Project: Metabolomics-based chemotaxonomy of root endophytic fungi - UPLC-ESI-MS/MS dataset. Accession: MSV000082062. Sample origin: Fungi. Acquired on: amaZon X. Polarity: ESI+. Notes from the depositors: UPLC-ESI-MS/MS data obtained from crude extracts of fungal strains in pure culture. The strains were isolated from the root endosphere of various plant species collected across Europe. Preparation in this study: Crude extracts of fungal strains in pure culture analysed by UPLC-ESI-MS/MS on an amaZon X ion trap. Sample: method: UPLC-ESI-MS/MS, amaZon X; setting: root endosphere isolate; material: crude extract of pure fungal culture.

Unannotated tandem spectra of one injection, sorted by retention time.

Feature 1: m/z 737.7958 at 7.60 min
263.0219 6
263.9907 4
312.9343 4
315.0535 5
346.9993 6
358.9912 5
381.1136 7
393.0479 18
407.1780 6
411.1100 33
412.0303 6
412.9917 4
429.1345 100
430.1639 8
451.1155 6
512.1225 6
518.1447 5
557.2079 14
568.2095 4
573.1154 5
583.9912 4
588.9925 8
591.2086 63
592.1934 10
592.9807 7
647.3655 6
650.0843 5
653.3029 5
665.3979 7
674.4905 5
702.2734 6
706.3701 4
719.1361 8
719.3245 4
720.4293 10
721.2822 4

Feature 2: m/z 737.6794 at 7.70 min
257.9916 14
353.0846 14
390.0535 15
410.0851 18
411.0050 31
412.0844 25
429.0109 100
430.0511 43
444.0845 17
456.1280 22
457.1779 12
482.9968 30
483.2150 27
544.0530 30
550.7422 20
552.1104 30
565.8655 16
568.8651 11
573.2722 14
574.4574 23
591.3297 25
607.1584 17
607.8584 17
608.0594 12
609.1226 18
632.9907 23
655.3040 26
658.3067 33
661.9355 58
679.3657 54
691.3497 16
692.1152 15
718.3387 24
719.3898 52
720.2550 79
721.3553 28

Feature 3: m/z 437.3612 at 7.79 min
126.9531 5
159.0212 4
244.9905 11
258.8343 4
302.9465 100
303.8732 18
377.8970 5
392.1167 8
406.9797 11
408.0229 7

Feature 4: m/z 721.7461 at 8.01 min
224.9911 30
252.8837 32
267.0223 19
268.9906 34
271.8981 28
283.0530 27
312.9500 25
318.1999 60
349.0843 19
361.9907 26
368.9611 23
389.0217 23
394.0864 18
395.0637 46
410.9909 20
414.9593 77
418.1779 29
421.9636 22
430.0528 30
431.9281 25
523.0537 19
542.1559 23
547.0582 38
574.3655 25
575.1793 37
576.3951 36
615.1154 35
616.1172 46
629.3344 36
640.2517 23
680.1379 30
685.1331 18
686.2477 40
703.3609 100
704.3495 39
705.4056 61

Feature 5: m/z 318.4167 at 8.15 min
163.0845 42
270.2405 17
282.1513 84
282.3033 25
283.0530 72
300.1682 100
301.0508 23
301.3373 54

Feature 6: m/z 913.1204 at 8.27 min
436.9742 29
497.1427 11
499.1344 100
500.1152 12

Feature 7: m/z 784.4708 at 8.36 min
301.0931 25
311.9591 28
348.9910 27
352.8053 16
353.9336 16
368.9936 21
409.9905 16
414.9281 20
415.8359 22
444.2722 21
455.5529 16
463.7418 22
470.8971 33
472.1361 24
474.0538 17
496.9293 22
515.8656 23
541.3033 29
593.3975 16
606.1783 51
615.1159 18
631.9340 20
643.9905 25
650.1923 52
651.2427 16
659.3343 15
683.2657 28
724.3954 32
739.1167 21
747.2406 22
749.2811 28
753.2110 16
756.9082 25
765.2422 71
766.4059 100
767.1159 56

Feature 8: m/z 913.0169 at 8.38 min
389.1780 5
436.9935 23
437.9237 6
469.2105 4
470.9785 3
478.9193 3
479.9592 3
485.0722 5
489.4596 3
497.1606 100
498.1619 17
499.1164 75
500.1879 13
516.2094 4
524.2521 4
622.1971 4
642.2719 3
671.9919 4
731.2692 6
737.6966 3
779.1537 5
814.3661 6
846.3667 4
858.4835 6
860.0254 6
875.3123 9
884.1544 3
893.4432 7
894.3513 8
895.2007 3
895.4249 3
896.3159 6
896.5793 3

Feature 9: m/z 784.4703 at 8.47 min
281.9595 22
354.9285 40
369.0541 53
425.0226 36
425.5224 25
431.2116 23
437.1697 46
451.8970 26
455.5467 24
472.0962 33
504.1408 36
507.9906 55
515.9290 36
530.0846 23
533.2094 20
585.2096 28
601.2064 30
603.2411 46
611.1776 20
616.1786 25
638.3163 24
641.4282 23
653.0220 26
673.0977 37
703.7405 30
706.3412 35
729.3126 21
739.2441 43
742.5221 21
748.2911 41
753.2062 29
755.4299 41
765.1878 100
766.2740 61
767.3350 46
767.5198 53

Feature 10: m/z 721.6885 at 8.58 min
269.0533 23
291.0531 28
296.8973 25
302.8655 33
378.9594 25
395.1678 28
398.0207 35
398.8969 26
412.9673 42
427.1845 34
431.1154 25
442.9905 27
484.9024 30
544.0540 26
579.0588 29
623.2092 28
632.3034 27
645.0599 24
658.7720 30
674.3217 40
675.6185 34
677.2314 100
678.0344 24
679.1967 41
685.3477 51
686.4288 23
688.3121 26
688.9619 23
692.3254 26
702.2048 26
702.4319 34
703.2307 93
703.4526 33
704.3067 79
704.7053 63
705.2793 97

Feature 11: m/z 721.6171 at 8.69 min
216.8967 22
252.9281 29
281.0533 50
293.0247 45
297.0218 27
377.1783 24
390.2410 34
391.9599 25
392.9600 38
397.0844 44
410.1154 30
420.0547 26
448.1161 38
455.0885 24
464.9693 52
493.3346 36
501.0215 25
511.9604 21
533.1158 31
565.0537 49
579.1917 100
639.1636 33
658.0197 34
659.1465 22
661.2170 33
667.4274 24
675.1801 50
677.4288 52
678.0603 35
679.1470 41
684.4071 63
702.1078 36
703.2844 76
703.6581 37
704.3794 42
706.4907 53

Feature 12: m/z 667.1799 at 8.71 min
259.0843 27
264.9659 30
272.8657 54
288.9909 45
368.9593 29
387.0841 39
388.8971 44
389.9908 19
409.0527 44
421.1782 18
428.1493 21
433.2740 24
443.2721 30
477.3024 18
479.1467 65
505.2409 32
509.0218 18
519.1470 39
521.2090 26
524.4906 28
531.1782 18
539.0231 21
554.3967 31
554.9904 22
565.2089 21
584.4297 35
599.4280 36
605.9653 67
607.2718 20
609.1475 20
632.2092 29
635.3965 28
647.2913 26
650.1646 100
650.2769 22
665.4011 42

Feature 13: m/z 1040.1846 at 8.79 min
502.2215 41
503.1922 12
520.1891 100
521.1414 24
522.1730 4
534.1877 11
535.1468 4
703.3085 9
704.3365 5

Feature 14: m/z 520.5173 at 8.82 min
183.9338 100
184.9565 12
502.1871 100
503.2298 24
504.1663 3

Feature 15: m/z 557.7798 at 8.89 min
187.0610 7
223.0787 8
237.0073 8
251.0620 8
279.1005 11
280.1057 7
281.0692 10
293.0452 15
305.1077 7
335.0610 8
363.1894 8
371.0854 7
383.1662 12
401.1437 17
405.1547 10
409.1513 23
415.1945 10
419.1077 12
423.2774 15
427.1014 12
429.2218 18
433.1795 8
437.1158 18
438.1544 8
441.1749 12
445.1657 8
451.2244 10
473.2331 14
487.2093 8
503.2811 29
504.3528 10
521.3432 100
522.2963 41
523.2769 8
539.3380 96
540.3074 38

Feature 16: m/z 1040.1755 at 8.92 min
420.8078 6
502.1664 42
503.2589 15
520.1915 100
521.1854 30
534.1744 9
542.1215 13
553.0812 5
608.3313 6
623.4012 8
625.2354 9
626.2875 6
671.2896 5
678.0845 7
690.3105 6
691.4484 10
703.3545 6
725.0277 6
726.3200 7
727.3052 7
742.2698 10
743.3599 14
744.2264 11
746.0110 5
771.8387 5
892.7761 6
959.5416 5
960.4328 10
960.5773 6
961.4731 5
980.2608 6
981.5911 6
1020.5715 7
1021.4738 5
1022.6675 7
1023.3656 5

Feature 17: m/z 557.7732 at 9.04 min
200.9079 11
204.9996 11
208.9904 10
219.0310 15
233.0570 12
238.9493 10
256.9923 13
264.8272 15
277.2213 10
285.0620 12
301.0234 16
309.2238 10
329.0007 16
355.0742 15
360.9283 12
367.1017 13
373.2085 17
395.1987 24
416.0240 13
419.1101 15
423.0400 43
424.1161 11
433.1278 26
435.1127 16
447.1470 12
473.0190 11
474.2015 12
487.1977 34
494.1770 20
501.2705 10
503.1580 23
521.3226 93
522.2888 40
539.3032 100
540.2521 29
541.2975 11

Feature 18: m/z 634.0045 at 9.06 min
312.8511 17
316.9485 22
318.1426 62
319.2297 47
319.9702 24
335.0120 31
335.8844 16
336.0749 24
336.9369 24
352.9371 18
353.9764 45
354.9995 28
356.9294 16
387.4310 22
404.9487 26
475.0692 22
491.9605 17
498.8881 32
524.3223 28
526.8351 16
528.9695 23
531.2767 19
546.0523 50
551.0009 16
555.1383 40
561.0137 24
572.9360 35
575.1469 26
590.1684 78
591.0805 64
614.0235 28
614.3415 100
615.3311 58
616.2263 34
616.4371 24
620.1196 16

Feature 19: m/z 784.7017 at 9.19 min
287.9282 35
298.8972 38
357.0536 53
426.8967 29
445.1005 31
471.0532 37
488.0895 95
493.0125 31
494.0530 39
518.2386 62
527.3030 58
564.2721 56
611.3972 39
624.9588 60
626.1017 31
627.0218 42
630.9824 68
667.2095 31
679.0416 33
684.1436 39
695.2850 29
701.2434 51
702.1172 35
703.2971 42
710.1879 100
718.1783 35
721.7421 48
748.2505 51
764.5049 28
765.4169 65
766.0862 54
766.3265 34
767.3091 48
767.5796 37
768.2862 44
768.5808 33

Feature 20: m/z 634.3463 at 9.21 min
248.9772 37
256.0183 51
274.9905 31
295.8655 41
313.1172 37
318.1227 100
320.1047 62
322.1779 29
336.0363 78
337.9638 44
338.6667 31
338.9943 35
343.9561 55
354.0071 50
356.9276 25
377.0563 31
407.9598 46
420.1470 34
425.2116 57
452.0439 73
488.0219 48
496.9283 35
536.7410 41
548.0865 27
555.2415 25
558.3660 49
579.2721 24
589.3339 33
596.5856 24
597.2405 29
600.0724 36
601.2406 30
607.1782 39
614.0775 70
615.2029 88
617.0520 70

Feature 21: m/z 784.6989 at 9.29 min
276.9962 21
318.7103 15
334.9958 20
352.8657 17
384.7971 18
404.9624 16
422.1779 29
466.9597 15
473.1971 41
486.0879 19
488.0333 46
489.0075 62
502.1414 40
574.1912 17
581.3654 23
607.4287 24
622.2720 16
623.1241 19
643.3293 18
647.4704 21
649.0533 15
655.8038 22
665.0222 17
683.3052 16
703.1784 31
704.2115 47
713.5580 21
729.3038 21
740.5289 17
747.4578 49
765.2935 100
765.6189 27
766.5166 74
767.0927 21
767.5469 66
768.3412 29

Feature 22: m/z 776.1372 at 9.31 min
295.0551 3
317.9757 14
334.1068 4
348.0388 3
348.9167 4
376.9001 4
407.0734 3
479.1142 15
481.1050 100
482.1150 19
498.2727 3
515.1155 4
520.1965 7
631.3040 10
661.2549 7
683.3365 3
740.4354 6
756.5001 6
757.4569 14
758.3812 13
759.3871 15

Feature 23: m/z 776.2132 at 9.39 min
227.9282 10
309.9593 9
318.1624 19
375.1781 7
377.2414 8
387.0908 7
441.7094 7
459.0268 10
479.1035 20
479.2688 6
479.9290 9
481.0610 100
481.3167 11
482.0674 22
502.1180 7
520.2208 11
522.2620 10
575.9280 7
587.3655 6
591.1857 11
607.0540 7
631.3033 7
632.3969 6
638.4593 7
640.1782 7
692.3657 14
693.2095 8
713.3043 15
731.1158 7
740.5007 10
744.2723 12
756.2798 11
756.5157 18
757.8690 8
758.4304 19
759.4738 26

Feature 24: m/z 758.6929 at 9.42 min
317.0538 28
322.9282 45
325.8344 37
360.8662 42
462.7431 26
464.9710 54
465.1478 47
467.1782 36
483.1803 27
543.1782 56
599.1157 26
602.1156 32
617.9906 37
636.1159 41
641.5217 28
645.1475 47
646.0291 28
676.2420 59
677.2230 68
695.2197 35
696.6816 32
697.2574 40
698.3054 35
699.2999 35
721.2957 30
723.3668 40
725.2130 30
726.3344 37
726.7113 52
733.4594 36
738.8636 48
739.4203 100
740.4716 76
741.3672 37
741.5590 32
742.1830 29

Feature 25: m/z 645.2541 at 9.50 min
184.8886 5
283.0057 5
346.9127 8
347.9211 16
348.9554 61
349.9909 17
350.9769 69
351.9793 19
352.9550 27
487.8364 3
504.0081 4
570.0964 3
572.1718 5
625.2612 6
626.2208 24
627.3110 12
628.2788 100

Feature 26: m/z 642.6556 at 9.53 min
274.9759 3
282.9681 5
328.8778 4
330.0106 8
330.9769 3
345.9580 10
346.9923 19
347.9641 100
348.9681 78
349.9343 18
370.3459 4
402.7185 4
403.0683 3
505.0086 4
530.9528 4
531.1510 3
532.1177 4
571.0850 10
572.1072 5
624.3469 14
625.2373 9
626.3290 11

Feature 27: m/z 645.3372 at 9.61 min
245.8655 5
283.2348 5
317.0630 4
332.6789 4
347.7883 5
348.0922 5
348.9232 21
350.0131 11
350.9092 30
351.1010 13
352.6600 8
352.8714 6
365.9373 5
366.8345 4
375.1268 6
403.8346 7
405.8720 4
450.7718 4
458.8877 5
463.1020 4
465.1468 5
505.0165 13
519.0393 7
536.0535 4
544.8970 5
545.1402 5
564.1787 6
573.1313 7
610.2242 6
612.1790 5
625.4551 6
626.2859 39
627.2211 20
627.4579 4
628.2651 100
629.2464 10

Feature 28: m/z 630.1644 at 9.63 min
252.9360 17
313.8346 27
332.7417 15
333.9919 54
335.0849 29
343.3994 21
343.9407 48
344.8561 15
348.9076 12
349.8196 35
350.9598 60
351.9919 22
359.9042 54
360.8991 19
369.0218 17
373.9592 57
400.2407 16
404.8973 27
414.8283 19
417.9301 13
432.7859 13
443.2652 17
443.9047 27
487.0547 15
498.1474 21
517.0252 100
517.9945 17
531.1783 12
574.2719 18
610.9919 21
611.3744 13
611.7124 33
612.1922 13
613.1364 59
613.2999 49
614.3265 16

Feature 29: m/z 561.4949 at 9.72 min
166.1471 23
176.9596 34
212.1151 20
226.1466 33
245.0214 20
255.0842 21
275.9589 19
287.0840 20
313.0842 14
318.0248 32
351.0218 16
400.2406 41
407.2722 18
417.0992 53
427.2712 15
431.4840 19
433.2722 15
434.2638 57
445.1780 28
445.3709 21
447.1157 21
449.3343 25
459.2404 30
460.1783 23
463.2091 23
525.2545 81
525.4700 11
525.6556 17
526.3104 26
527.4287 13
529.1780 23
541.2401 17
542.0889 28
543.3296 17
544.3073 100
545.1456 10

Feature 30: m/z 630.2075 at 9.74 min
292.7715 12
301.2090 12
333.9560 18
335.1469 17
337.9281 18
350.9487 33
354.3888 15
358.0218 22
359.2500 15
360.9598 15
371.8969 27
385.1157 19
404.9300 22
433.0015 30
443.8186 13
458.2407 16
464.9908 22
485.8806 14
490.9909 32
515.0768 16
517.0225 100
517.9685 37
518.8967 16
527.9293 38
530.2095 12
543.0847 12
544.9280 21
546.8971 34
587.2053 15
610.2767 17
610.5049 32
611.1816 28
611.4088 47
612.2567 17
613.1507 47
613.2608 15
